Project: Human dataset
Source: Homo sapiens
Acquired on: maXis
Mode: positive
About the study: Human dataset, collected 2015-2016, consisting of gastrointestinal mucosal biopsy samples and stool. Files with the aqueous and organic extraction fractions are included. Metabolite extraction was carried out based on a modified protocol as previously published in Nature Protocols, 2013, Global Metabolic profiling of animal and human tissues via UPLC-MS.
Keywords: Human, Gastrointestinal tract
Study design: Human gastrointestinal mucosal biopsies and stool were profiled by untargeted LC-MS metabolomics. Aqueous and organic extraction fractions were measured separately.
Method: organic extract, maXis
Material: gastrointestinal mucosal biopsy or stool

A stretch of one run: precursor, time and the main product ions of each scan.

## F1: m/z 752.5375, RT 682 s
m=125.0010;h=45
m=137.0984;h=34
m=146.9826;h=163
m=184.0768;h=1000
m=185.0808;h=229
m=308.9167;h=34
m=312.1639;h=35
m=361.2833;h=74
m=363.2959;h=94
m=364.2999;h=70
m=387.1661;h=41
m=392.2983;h=55
m=526.2533;h=36
m=547.4843;h=52
m=569.4639;h=83
m=694.4583;h=41
m=749.6210;h=80
m=752.5311;h=51

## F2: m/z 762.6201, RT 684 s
m=125.0001;h=36
m=184.0764;h=1000
m=185.0791;h=91
m=264.2729;h=57
m=265.2551;h=31
m=282.2827;h=156
m=283.2866;h=41
m=300.2943;h=55
m=301.3002;h=24
m=318.3059;h=24
m=467.3820;h=25
m=564.5436;h=56
m=577.5294;h=38
m=582.5545;h=201
m=583.5561;h=85
m=600.5665;h=79
m=601.5691;h=37
m=760.5954;h=52

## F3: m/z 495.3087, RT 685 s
m=121.1064;h=141
m=151.1155;h=146
m=175.0792;h=137
m=177.0178;h=135
m=184.0785;h=131
m=187.0119;h=131
m=197.9624;h=133
m=233.1653;h=124
m=245.2156;h=141
m=252.0073;h=124
m=258.0386;h=135
m=264.9624;h=145
m=270.9495;h=116
m=288.9370;h=125
m=297.9638;h=148
m=351.8195;h=118
m=387.0867;h=118
m=495.3080;h=1000

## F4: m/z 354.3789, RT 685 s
m=125.0016;h=277
m=144.1370;h=76
m=156.1441;h=91
m=167.0385;h=71
m=184.0773;h=593
m=214.2128;h=75
m=228.2379;h=85
m=230.1425;h=138
m=231.1542;h=99
m=242.2550;h=73
m=257.0943;h=71
m=264.2744;h=333
m=265.2811;h=126
m=266.2793;h=80
m=278.1328;h=99
m=284.3030;h=295
m=285.3028;h=76
m=354.3782;h=1000

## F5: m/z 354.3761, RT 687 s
m=98.9847;h=91
m=114.1268;h=88
m=124.9995;h=156
m=126.9998;h=85
m=130.1305;h=85
m=137.1106;h=85
m=140.8294;h=88
m=172.1728;h=86
m=176.9817;h=89
m=184.0732;h=1000
m=200.2183;h=93
m=231.1157;h=91
m=250.9898;h=105
m=255.1767;h=88
m=264.2646;h=280
m=284.2944;h=184
m=352.3593;h=85
m=354.3740;h=491

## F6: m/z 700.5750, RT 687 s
m=184.0744;h=991
m=185.0772;h=62
m=236.2335;h=49
m=252.2704;h=107
m=264.2702;h=1000
m=265.2738;h=222
m=266.2814;h=55
m=282.2810;h=207
m=283.2872;h=59
m=339.2927;h=167
m=340.2952;h=60
m=362.2798;h=49
m=364.2628;h=72
m=502.5031;h=86
m=520.5145;h=94
m=521.5131;h=105
m=561.5282;h=55
m=682.5581;h=101

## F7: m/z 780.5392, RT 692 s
m=125.0006;h=25
m=146.9785;h=252
m=163.1447;h=30
m=175.9739;h=26
m=184.0693;h=1000
m=185.0733;h=65
m=274.0899;h=47
m=389.2936;h=40
m=465.2444;h=29
m=573.4785;h=68
m=574.4877;h=29
m=595.4527;h=129
m=596.4626;h=55
m=597.4657;h=38
m=719.4492;h=158
m=720.4536;h=78
m=778.5206;h=161
m=780.5422;h=66

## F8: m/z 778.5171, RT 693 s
m=124.9978;h=46
m=146.9783;h=176
m=163.9988;h=28
m=184.0691;h=1000
m=185.0727;h=145
m=186.0712;h=32
m=264.2621;h=56
m=339.2751;h=42
m=389.2932;h=35
m=573.4726;h=53
m=595.4556;h=128
m=597.4580;h=34
m=719.4462;h=88
m=720.4442;h=34
m=721.4464;h=30
m=775.5909;h=36
m=776.6090;h=34
m=778.5186;h=138

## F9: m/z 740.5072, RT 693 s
m=109.0992;h=129
m=119.0817;h=71
m=146.9764;h=109
m=151.1463;h=72
m=161.1286;h=81
m=177.1607;h=114
m=184.0684;h=876
m=245.2202;h=77
m=306.2774;h=121
m=311.2449;h=97
m=337.2663;h=188
m=440.2805;h=76
m=597.4747;h=81
m=599.4899;h=1000
m=600.4897;h=297
m=601.4997;h=206
m=602.5076;h=137
m=683.4791;h=73

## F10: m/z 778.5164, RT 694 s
m=124.9946;h=23
m=135.1126;h=24
m=146.9759;h=208
m=184.0686;h=1000
m=185.0708;h=166
m=274.0850;h=22
m=388.2798;h=35
m=389.2902;h=24
m=573.4749;h=49
m=574.4764;h=32
m=595.4539;h=66
m=596.4540;h=41
m=597.4711;h=32
m=634.5796;h=29
m=719.4412;h=32
m=720.4552;h=57
m=775.5844;h=32
m=778.5157;h=98

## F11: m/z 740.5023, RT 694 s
m=97.1019;h=87
m=123.1133;h=125
m=124.1225;h=81
m=135.1142;h=152
m=142.0210;h=103
m=146.9754;h=158
m=184.0683;h=1000
m=245.2197;h=95
m=263.2288;h=246
m=306.2729;h=142
m=307.2785;h=101
m=477.3445;h=90
m=537.5075;h=93
m=557.4481;h=108
m=599.4894;h=816
m=600.4890;h=500
m=601.5024;h=122
m=603.5150;h=173

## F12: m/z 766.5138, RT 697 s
m=109.0986;h=131
m=123.1087;h=96
m=146.9764;h=100
m=175.1528;h=97
m=184.0700;h=1000
m=185.0737;h=114
m=186.0755;h=98
m=211.1446;h=88
m=312.0747;h=91
m=342.3046;h=94
m=367.2775;h=108
m=368.2856;h=133
m=451.3681;h=86
m=467.3624;h=211
m=468.3633;h=162
m=579.5194;h=97
m=623.4884;h=100
m=628.5100;h=104

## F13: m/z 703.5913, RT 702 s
m=104.1107;h=33
m=166.0663;h=40
m=184.0762;h=1000
m=185.0811;h=51
m=240.2359;h=31
m=256.2687;h=61
m=266.2875;h=130
m=284.2996;h=117
m=302.3108;h=43
m=337.2780;h=55
m=339.2971;h=146
m=340.2966;h=33
m=364.2688;h=45
m=522.5328;h=313
m=523.5391;h=145
m=524.5383;h=40
m=540.5453;h=95
m=541.5480;h=46

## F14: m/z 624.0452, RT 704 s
m=287.9531;h=10
m=289.9495;h=13
m=309.9574;h=12
m=311.9509;h=11
m=331.9600;h=14
m=351.9654;h=14
m=352.9529;h=11
m=393.9771;h=27
m=413.9834;h=19
m=415.9799;h=22
m=455.9969;h=23
m=476.0015;h=21
m=477.9982;h=39
m=540.0160;h=123
m=541.0191;h=25
m=558.0255;h=47
m=622.0414;h=1000
m=624.0443;h=34

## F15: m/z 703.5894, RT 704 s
m=125.0022;h=49
m=184.0762;h=1000
m=185.0818;h=104
m=256.2702;h=46
m=266.2889;h=98
m=267.2906;h=41
m=284.3004;h=151
m=285.3070;h=29
m=302.3080;h=46
m=337.2793;h=34
m=339.2940;h=85
m=340.3002;h=34
m=364.2682;h=35
m=522.5353;h=196
m=523.5372;h=58
m=540.5478;h=60
m=541.5500;h=32
m=561.5457;h=27

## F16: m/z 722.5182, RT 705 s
m=104.1091;h=31
m=119.0847;h=34
m=124.9995;h=39
m=145.1013;h=36
m=159.1175;h=33
m=184.0750;h=1000
m=185.0781;h=119
m=186.0835;h=32
m=266.2843;h=106
m=279.2701;h=43
m=280.2706;h=35
m=297.2855;h=42
m=359.2605;h=243
m=361.2741;h=52
m=362.2847;h=31
m=364.2646;h=54
m=581.4982;h=48
m=720.5948;h=63

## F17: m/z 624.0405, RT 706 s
m=287.9491;h=12
m=289.9460;h=17
m=290.9292;h=11
m=331.9568;h=16
m=351.9631;h=17
m=353.9572;h=11
m=393.9742;h=25
m=413.9805;h=17
m=415.9762;h=20
m=455.9910;h=36
m=457.9866;h=13
m=475.9959;h=28
m=477.9926;h=57
m=540.0117;h=119
m=541.0163;h=19
m=558.0222;h=40
m=622.0359;h=1000
m=624.0409;h=29

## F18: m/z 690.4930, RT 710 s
m=93.0707;h=38
m=95.0811;h=40
m=109.0967;h=41
m=127.1127;h=38
m=136.0567;h=38
m=177.1539;h=47
m=184.0695;h=104
m=191.0770;h=39
m=237.2182;h=74
m=239.2294;h=110
m=280.2582;h=42
m=282.2676;h=49
m=311.2572;h=38
m=419.3239;h=42
m=489.3334;h=41
m=549.4756;h=1000
m=550.4785;h=401
m=551.4799;h=97

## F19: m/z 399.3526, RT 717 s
m=115.9637;h=322
m=116.0682;h=79
m=117.9604;h=222
m=156.9768;h=79
m=159.9772;h=77
m=166.0675;h=86
m=170.9944;h=76
m=173.0985;h=76
m=184.0197;h=75
m=184.0750;h=1000
m=201.0003;h=86
m=211.0593;h=79
m=228.9826;h=85
m=264.2696;h=412
m=269.1064;h=86
m=269.9403;h=76
m=295.9659;h=76
m=357.2530;h=81

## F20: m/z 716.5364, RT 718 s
m=121.1032;h=82
m=121.1210;h=72
m=184.0770;h=536
m=219.2195;h=71
m=237.2273;h=84
m=239.2381;h=64
m=264.2731;h=57
m=265.2639;h=75
m=266.2586;h=73
m=282.2856;h=64
m=308.2911;h=69
m=309.3056;h=66
m=338.2841;h=62
m=339.2947;h=107
m=575.5140;h=1000
m=576.5150;h=483
m=577.5323;h=276
m=578.5328;h=64

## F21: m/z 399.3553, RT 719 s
m=90.0652;h=132
m=115.9630;h=182
m=116.9699;h=157
m=117.9597;h=134
m=125.0010;h=189
m=159.9729;h=194
m=160.9906;h=130
m=168.9768;h=137
m=184.0777;h=1000
m=206.0938;h=128
m=230.0557;h=144
m=250.2592;h=116
m=264.2731;h=312
m=265.1667;h=125
m=265.2779;h=178
m=331.9597;h=116
m=353.9632;h=164
m=379.3127;h=128

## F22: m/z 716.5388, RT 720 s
m=95.0884;h=39
m=121.1028;h=39
m=135.1178;h=69
m=149.1362;h=55
m=184.0769;h=260
m=184.1094;h=36
m=237.2252;h=55
m=239.2425;h=61
m=265.2598;h=60
m=306.2884;h=46
m=313.2807;h=55
m=339.2914;h=59
m=378.2786;h=41
m=378.3162;h=44
m=575.5160;h=1000
m=576.5186;h=423
m=577.5243;h=103
m=578.5326;h=57

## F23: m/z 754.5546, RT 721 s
m=125.0015;h=48
m=135.1201;h=74
m=146.9846;h=1000
m=184.0781;h=746
m=264.2780;h=50
m=361.2824;h=101
m=549.5004;h=373
m=550.5004;h=155
m=570.5305;h=113
m=571.4802;h=396
m=572.4873;h=196
m=573.4871;h=57
m=612.5419;h=67
m=613.5627;h=58
m=694.5430;h=66
m=695.4778;h=299
m=696.4816;h=167
m=754.5548;h=448

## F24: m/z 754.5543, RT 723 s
m=146.9846;h=1000
m=184.0773;h=406
m=237.2282;h=49
m=337.2785;h=42
m=361.2800;h=44
m=363.2946;h=52
m=439.2293;h=48
m=549.5016;h=255
m=550.5006;h=88
m=551.5075;h=45
m=570.5321;h=49
m=571.4841;h=517
m=572.4854;h=117
m=573.4881;h=43
m=695.4789;h=372
m=696.4800;h=190
m=697.4843;h=56
m=754.5564;h=467

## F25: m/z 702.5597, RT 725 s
m=98.0687;h=49
m=109.1011;h=53
m=119.0867;h=47
m=125.0047;h=46
m=184.0775;h=1000
m=185.0807;h=69
m=279.2193;h=46
m=279.2706;h=56
m=280.2772;h=47
m=329.2646;h=53
m=336.2702;h=54
m=337.2810;h=106
m=339.2949;h=323
m=340.2985;h=208
m=364.2671;h=135
m=365.2693;h=51
m=420.2339;h=76
m=517.4404;h=54

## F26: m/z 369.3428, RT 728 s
m=95.0811;h=148
m=105.0664;h=419
m=107.0822;h=239
m=109.0977;h=549
m=111.1126;h=151
m=119.0819;h=363
m=121.0967;h=192
m=133.0976;h=306
m=135.1125;h=415
m=145.0954;h=150
m=147.1125;h=1000
m=161.1277;h=838
m=175.1426;h=337
m=189.1556;h=142
m=201.1572;h=223
m=215.1722;h=191
m=287.2645;h=137
m=369.3414;h=332

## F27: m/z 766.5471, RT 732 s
m=124.9996;h=79
m=164.0074;h=118
m=184.0749;h=1000
m=185.0783;h=53
m=186.0781;h=47
m=199.1495;h=49
m=203.1783;h=49
m=308.3035;h=49
m=339.2921;h=158
m=361.2814;h=51
m=623.5109;h=118
m=625.5237;h=324
m=626.5243;h=140
m=627.5312;h=205
m=722.4724;h=48
m=762.6091;h=49
m=763.6097;h=61
m=766.5499;h=43

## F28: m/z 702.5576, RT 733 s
m=97.0673;h=52
m=107.0861;h=50
m=109.1026;h=65
m=121.1034;h=124
m=149.1363;h=66
m=152.1542;h=49
m=158.9719;h=47
m=180.0439;h=47
m=184.0761;h=1000
m=279.2762;h=123
m=308.2981;h=59
m=313.2831;h=136
m=336.2629;h=47
m=339.2972;h=515
m=340.2990;h=234
m=364.2712;h=118
m=365.2716;h=62
m=563.5146;h=155

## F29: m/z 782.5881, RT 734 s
m=125.0040;h=47
m=146.9845;h=258
m=184.0777;h=1000
m=185.0813;h=80
m=465.2484;h=16
m=575.5197;h=81
m=576.5177;h=41
m=577.5253;h=13
m=597.4998;h=162
m=598.5034;h=69
m=599.5067;h=20
m=601.5323;h=15
m=721.4972;h=157
m=722.4998;h=69
m=723.5039;h=29
m=724.5182;h=12
m=780.5723;h=190
m=782.5841;h=83

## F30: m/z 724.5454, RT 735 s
m=105.0709;h=101
m=117.0730;h=89
m=119.0882;h=63
m=145.1040;h=67
m=184.0770;h=435
m=185.0803;h=101
m=203.1852;h=96
m=266.2905;h=123
m=269.2365;h=88
m=279.2758;h=344
m=280.2784;h=82
m=284.3001;h=78
m=361.2828;h=1000
m=362.2837;h=342
m=363.2951;h=82
m=364.2693;h=310
m=365.2750;h=91
m=583.5276;h=80

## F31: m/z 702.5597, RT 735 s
m=111.1205;h=74
m=125.0003;h=113
m=155.0139;h=55
m=175.1621;h=55
m=184.0773;h=1000
m=185.0786;h=91
m=219.2124;h=63
m=279.2749;h=107
m=311.2636;h=67
m=313.2829;h=72
m=339.2973;h=484
m=340.3031;h=100
m=364.2688;h=233
m=438.2993;h=61
m=483.3719;h=52
m=561.5369;h=79
m=563.5164;h=245
m=564.5257;h=110

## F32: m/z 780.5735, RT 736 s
m=125.0013;h=42
m=146.9854;h=683
m=163.0214;h=14
m=184.0780;h=1000
m=185.0814;h=50
m=239.2421;h=26
m=465.2497;h=22
m=478.3417;h=14
m=575.5175;h=187
m=576.5213;h=64
m=577.5170;h=32
m=597.5023;h=348
m=598.5043;h=153
m=599.5095;h=37
m=721.4985;h=300
m=722.5021;h=128
m=723.5050;h=32
m=780.5731;h=360

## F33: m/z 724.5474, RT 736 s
m=105.0715;h=60
m=107.0879;h=63
m=109.1044;h=62
m=131.0869;h=72
m=133.1042;h=70
m=157.1031;h=66
m=171.1205;h=74
m=184.0776;h=183
m=203.1832;h=155
m=266.2891;h=138
m=269.2350;h=87
m=279.2755;h=214
m=280.2785;h=70
m=361.2829;h=1000
m=362.2866;h=265
m=364.2709;h=357
m=365.2738;h=87
m=583.5255;h=120

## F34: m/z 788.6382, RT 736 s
m=149.1387;h=29
m=184.0778;h=1000
m=185.0807;h=71
m=186.0843;h=46
m=265.2564;h=105
m=282.2855;h=75
m=300.2984;h=44
m=339.2960;h=41
m=341.3125;h=50
m=352.2892;h=44
m=592.5708;h=35
m=603.5518;h=151
m=604.5562;h=44
m=605.5657;h=386
m=606.5706;h=122
m=610.5901;h=119
m=628.6058;h=37
m=788.6416;h=45

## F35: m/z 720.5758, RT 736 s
m=105.0744;h=96
m=107.0900;h=66
m=109.1048;h=105
m=119.0882;h=62
m=121.1032;h=60
m=133.1075;h=64
m=135.1193;h=58
m=147.1207;h=63
m=171.1206;h=71
m=184.0774;h=1000
m=203.1863;h=124
m=266.2908;h=82
m=269.2323;h=113
m=279.2762;h=223
m=361.2833;h=769
m=364.2713;h=304
m=577.5286;h=122
m=583.5244;h=81

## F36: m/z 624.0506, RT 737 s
m=269.9420;h=13
m=289.9503;h=17
m=331.9626;h=23
m=351.9721;h=11
m=391.9889;h=14
m=393.9809;h=38
m=413.9886;h=35
m=415.9837;h=19
m=456.0002;h=32
m=476.0064;h=43
m=477.0058;h=13
m=478.0034;h=75
m=540.0209;h=135
m=541.0244;h=20
m=558.0352;h=56
m=559.0355;h=12
m=622.0471;h=1000
m=624.0513;h=36

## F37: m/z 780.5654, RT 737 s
m=109.1028;h=31
m=146.9837;h=1000
m=147.9885;h=32
m=184.0760;h=943
m=185.0794;h=40
m=239.2432;h=33
m=263.2413;h=34
m=441.2427;h=41
m=465.2476;h=30
m=575.5128;h=291
m=576.5144;h=122
m=597.4944;h=555
m=598.4971;h=222
m=599.5012;h=73
m=721.4893;h=383
m=722.4908;h=224
m=723.4979;h=62
m=780.5654;h=571

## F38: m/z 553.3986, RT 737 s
m=111.1196;h=39
m=155.0381;h=42
m=252.2724;h=39
m=255.1314;h=36
m=263.1998;h=77
m=264.2090;h=53
m=264.2897;h=46
m=300.2968;h=62
m=304.2066;h=39
m=312.1765;h=40
m=313.1866;h=1000
m=314.1901;h=99
m=315.1835;h=102
m=328.2248;h=39
m=376.2019;h=45
m=550.6343;h=104
m=551.6385;h=78
m=553.3984;h=419

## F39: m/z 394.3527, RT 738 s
m=106.0840;h=10
m=109.1047;h=11
m=134.0982;h=163
m=135.1004;h=11
m=150.0544;h=10
m=184.0766;h=12
m=256.9699;h=10
m=264.2685;h=15
m=272.1516;h=11
m=285.3092;h=10
m=311.8468;h=11
m=322.2557;h=20
m=323.2704;h=45
m=324.2636;h=16
m=325.2748;h=23
m=331.1860;h=10
m=391.1213;h=10
m=394.3532;h=1000

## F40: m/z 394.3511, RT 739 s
m=106.0647;h=8
m=134.0969;h=214
m=135.0976;h=12
m=171.0002;h=5
m=173.0117;h=8
m=184.0767;h=6
m=282.2290;h=9
m=322.2562;h=32
m=323.2641;h=45
m=324.2667;h=13
m=394.3512;h=1000

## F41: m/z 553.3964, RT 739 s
m=95.0614;h=19
m=162.0855;h=24
m=176.0738;h=19
m=256.2679;h=24
m=263.1995;h=85
m=264.2671;h=16
m=312.1735;h=52
m=313.1837;h=1000
m=314.1867;h=277
m=315.1830;h=39
m=316.1796;h=28
m=353.2879;h=16
m=366.0750;h=19
m=483.9160;h=17
m=550.6330;h=30
m=551.5061;h=19
m=551.6404;h=23
m=553.3960;h=508

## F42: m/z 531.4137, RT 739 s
m=105.0004;h=1000
m=106.0022;h=63
m=106.9965;h=105
m=111.1169;h=55
m=115.0251;h=65
m=135.1120;h=60
m=177.0231;h=151
m=184.1108;h=54
m=193.1274;h=54
m=255.0157;h=74
m=255.1808;h=60
m=273.1885;h=91
m=295.6915;h=54
m=327.2010;h=81
m=345.2078;h=177
m=351.2658;h=57
m=487.0564;h=67
m=531.4094;h=92

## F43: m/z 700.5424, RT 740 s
m=123.1197;h=43
m=135.1193;h=44
m=175.1531;h=36
m=184.0757;h=66
m=263.2430;h=83
m=266.2891;h=101
m=279.2742;h=167
m=280.2758;h=41
m=307.2872;h=37
m=311.2635;h=131
m=313.2784;h=54
m=337.2808;h=1000
m=338.2835;h=331
m=339.2952;h=165
m=364.2686;h=282
m=365.2667;h=46
m=559.5192;h=65
m=560.5217;h=41

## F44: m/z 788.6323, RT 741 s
m=125.0018;h=33
m=139.1122;h=15
m=146.9855;h=15
m=184.0768;h=1000
m=185.0798;h=110
m=265.2569;h=29
m=339.3025;h=17
m=352.2909;h=28
m=354.3080;h=19
m=601.5270;h=21
m=603.5507;h=54
m=604.5437;h=26
m=605.5629;h=234
m=606.5662;h=86
m=607.5743;h=29
m=785.5982;h=22
m=786.6170;h=23
m=788.6354;h=42

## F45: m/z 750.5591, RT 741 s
m=109.1031;h=142
m=131.0854;h=85
m=135.1203;h=157
m=146.9866;h=101
m=184.0770;h=740
m=267.2996;h=83
m=279.2718;h=127
m=284.3011;h=112
m=340.2878;h=82
m=361.2822;h=211
m=364.2681;h=350
m=365.2642;h=102
m=385.2814;h=126
m=387.2967;h=1000
m=388.2978;h=253
m=609.5421;h=99
m=610.5371;h=118
m=748.6522;h=104

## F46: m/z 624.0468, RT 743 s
m=269.9415;h=13
m=287.9507;h=13
m=289.9488;h=16
m=290.9341;h=12
m=291.9474;h=11
m=331.9611;h=30
m=351.9680;h=15
m=393.9783;h=38
m=413.9872;h=32
m=415.9830;h=35
m=455.9977;h=31
m=476.0036;h=42
m=477.9984;h=60
m=540.0187;h=143
m=541.0205;h=22
m=558.0276;h=39
m=622.0440;h=1000
m=624.0472;h=32

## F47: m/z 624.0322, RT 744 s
m=289.9405;h=10
m=291.9377;h=16
m=309.9507;h=11
m=331.9527;h=29
m=351.9621;h=13
m=393.9687;h=44
m=413.9745;h=18
m=415.9702;h=19
m=455.9854;h=27
m=475.9892;h=40
m=477.9871;h=73
m=478.9883;h=11
m=540.0027;h=164
m=541.0032;h=23
m=558.0146;h=48
m=559.0108;h=11
m=622.0269;h=1000
m=624.0314;h=24

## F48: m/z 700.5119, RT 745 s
m=95.0813;h=38
m=109.0980;h=34
m=121.0983;h=36
m=135.1135;h=44
m=149.1274;h=40
m=263.2303;h=63
m=266.2792;h=97
m=279.2604;h=156
m=280.2625;h=43
m=306.2715;h=44
m=311.2489;h=35
m=337.2662;h=1000
m=338.2682;h=227
m=339.2773;h=105
m=364.2526;h=214
m=365.2562;h=43
m=559.4933;h=71
m=561.5078;h=33

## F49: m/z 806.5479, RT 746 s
m=104.1025;h=53
m=124.9926;h=43
m=146.9783;h=419
m=147.9804;h=79
m=184.0685;h=1000
m=467.2371;h=45
m=524.3018;h=66
m=601.5035;h=157
m=602.5062;h=74
m=623.4830;h=366
m=624.4874;h=157
m=625.4922;h=64
m=627.5190;h=66
m=747.4745;h=194
m=748.4776;h=89
m=749.4791;h=86
m=750.4800;h=58
m=806.5475;h=430

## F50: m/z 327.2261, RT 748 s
m=125.0716;h=94
m=135.1136;h=100
m=145.0042;h=99
m=149.0632;h=100
m=151.1234;h=88
m=165.1195;h=166
m=166.0921;h=88
m=180.0885;h=94
m=186.2190;h=99
m=201.1156;h=102
m=207.1276;h=124
m=220.8651;h=87
m=243.8809;h=162
m=257.1411;h=97
m=271.6981;h=90
m=311.1539;h=118
m=325.2236;h=93
m=327.2282;h=1000

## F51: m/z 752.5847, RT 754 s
m=119.0876;h=173
m=121.1049;h=210
m=131.0949;h=277
m=137.0991;h=234
m=146.9894;h=290
m=164.0121;h=308
m=184.0815;h=304
m=307.3140;h=183
m=330.2854;h=173
m=361.2860;h=1000
m=362.2924;h=443
m=364.2739;h=325
m=387.3063;h=345
m=388.3130;h=229
m=390.2908;h=175
m=610.5505;h=190
m=612.5652;h=173
m=749.5626;h=225

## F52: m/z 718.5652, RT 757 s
m=95.0852;h=55
m=184.0800;h=814
m=185.0787;h=50
m=239.2429;h=65
m=265.2621;h=87
m=266.2590;h=46
m=280.3475;h=35
m=282.2857;h=41
m=308.3054;h=161
m=339.3027;h=88
m=340.3001;h=37
m=575.5302;h=58
m=576.5228;h=38
m=577.5396;h=1000
m=578.5445;h=488
m=578.6738;h=40
m=579.5487;h=99
m=580.5475;h=59

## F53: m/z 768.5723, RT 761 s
m=97.1044;h=60
m=120.0931;h=57
m=149.0972;h=86
m=184.0766;h=1000
m=185.0804;h=93
m=189.2074;h=62
m=219.2155;h=59
m=270.2346;h=85
m=330.2750;h=68
m=341.3116;h=181
m=341.3815;h=60
m=342.3135;h=86
m=585.4944;h=64
m=625.5164;h=82
m=627.5513;h=380
m=628.5527;h=227
m=629.5586;h=98
m=766.5922;h=142

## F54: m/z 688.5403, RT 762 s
m=95.0837;h=386
m=109.1063;h=469
m=153.1315;h=386
m=163.1518;h=386
m=165.1766;h=414
m=171.0736;h=483
m=184.0787;h=1000
m=191.1840;h=393
m=227.0962;h=393
m=298.8407;h=393
m=325.2781;h=787
m=339.2975;h=765
m=342.9478;h=393
m=392.2483;h=524
m=474.9419;h=483
m=481.2556;h=455
m=550.5464;h=448
m=603.5250;h=400

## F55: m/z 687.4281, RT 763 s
m=121.1061;h=159
m=155.0139;h=69
m=184.0793;h=109
m=185.0823;h=77
m=223.1340;h=86
m=226.0191;h=73
m=239.2458;h=72
m=261.0018;h=74
m=279.2723;h=86
m=280.2997;h=83
m=311.2598;h=117
m=325.2835;h=94
m=339.2990;h=84
m=522.0217;h=74
m=685.5064;h=73
m=685.5964;h=115
m=685.7023;h=74
m=687.4265;h=1000

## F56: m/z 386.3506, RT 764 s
m=109.0616;h=78
m=110.0749;h=89
m=111.0825;h=84
m=111.1174;h=100
m=140.0752;h=84
m=157.1424;h=78
m=163.1468;h=75
m=214.0982;h=88
m=221.8309;h=76
m=280.2997;h=75
m=293.2283;h=92
m=296.2964;h=86
m=313.1520;h=94
m=321.3233;h=75
m=356.3207;h=88
m=373.3253;h=75
m=376.1227;h=85
m=386.3493;h=1000

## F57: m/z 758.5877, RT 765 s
m=91.9256;h=56
m=109.1030;h=66
m=121.0994;h=56
m=125.0023;h=147
m=177.0528;h=51
m=178.1681;h=64
m=184.0764;h=1000
m=185.0796;h=53
m=236.1747;h=59
m=239.2472;h=59
m=261.1623;h=69
m=339.2947;h=52
m=450.8274;h=59
m=503.4951;h=59
m=527.2163;h=52
m=572.5045;h=58
m=577.5334;h=151
m=758.5775;h=100

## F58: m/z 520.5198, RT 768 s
m=99.1148;h=47
m=136.0857;h=48
m=165.1104;h=44
m=208.1830;h=46
m=237.1077;h=40
m=248.1359;h=37
m=252.2715;h=100
m=253.2725;h=38
m=256.2676;h=62
m=263.2065;h=43
m=264.2732;h=1000
m=265.2757;h=152
m=266.2750;h=41
m=282.2852;h=165
m=284.2809;h=39
m=300.9994;h=38
m=441.8118;h=51
m=502.5180;h=45

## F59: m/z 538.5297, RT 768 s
m=236.2432;h=17
m=252.2741;h=99
m=253.2770;h=29
m=256.2675;h=19
m=264.2741;h=1000
m=265.2772;h=191
m=266.2809;h=23
m=282.2845;h=176
m=283.2873;h=28
m=520.5197;h=20
m=521.5264;h=26

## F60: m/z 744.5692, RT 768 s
m=121.1040;h=114
m=124.0154;h=81
m=125.0002;h=74
m=135.1243;h=64
m=149.1289;h=66
m=164.0144;h=64
m=184.0765;h=1000
m=185.0824;h=89
m=247.2464;h=147
m=265.2519;h=139
m=267.2726;h=71
m=339.2968;h=198
m=603.5493;h=926
m=604.5510;h=236
m=605.5477;h=221
m=606.5784;h=92
m=623.4803;h=67
m=742.6060;h=78
